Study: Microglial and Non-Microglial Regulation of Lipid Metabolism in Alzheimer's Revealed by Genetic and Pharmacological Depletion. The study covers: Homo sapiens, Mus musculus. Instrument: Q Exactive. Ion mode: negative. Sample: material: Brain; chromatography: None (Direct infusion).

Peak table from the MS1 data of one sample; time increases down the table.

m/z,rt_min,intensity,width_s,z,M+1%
606.992,0.97,6.1e4,13,-,-
854.960,0.97,5.7e4,3,-,-
842.586,0.97,5.6e4,7,-,-
790.592,0.97,5.3e4,7,-,-
834.572,0.97,5.1e4,3,-,-
738.068,0.97,4.5e4,4,-,-
842.622,0.99,7.8e4,7,-,-
800.476,0.99,7.8e4,27,-,-
876.582,0.99,7.7e4,9,-,-
619.072,0.99,7.6e4,5,-,-
693.021,0.99,7.4e4,12,-,-
780.563,0.99,7.4e4,6,-,-
820.620,0.99,7.3e4,7,-,-
761.513,0.99,7.2e4,17,-,-
719.117,0.99,7.1e4,7,-,-
671.140,0.99,6.9e4,6,-,-
819.002,0.99,6.8e4,25,-,-
894.572,0.99,6.7e4,5,-,-
799.057,0.99,6.3e4,7,-,-
696.021,0.99,6.3e4,5,-,-
828.926,0.99,6.0e4,30,-,-
717.964,0.99,5.9e4,5,-,-
831.523,0.99,5.6e4,5,-,-
721.499,1.00,6.8e4,5,-,-
740.066,1.00,6.2e4,13,-,-
762.940,1.00,6.2e4,5,-,-
769.498,1.00,5.8e4,5,-,-
602.515,1.01,7.4e4,5,-,-
630.097,1.01,7.1e4,6,-,-
840.945,1.01,7.0e4,9,-,-
669.987,1.01,5.5e4,11,-,-
788.042,1.01,4.6e4,6,-,-
823.558,1.02,7.1e4,7,-,-
597.068,1.02,6.6e4,6,-,-
553.086,1.02,6.1e4,5,-,-
595.133,1.02,5.9e4,7,-,-
659.943,1.02,5.9e4,4,-,-
757.071,1.02,5.8e4,5,-,-
920.608,1.02,5.5e4,6,-,-
764.998,1.02,5.3e4,10,-,-
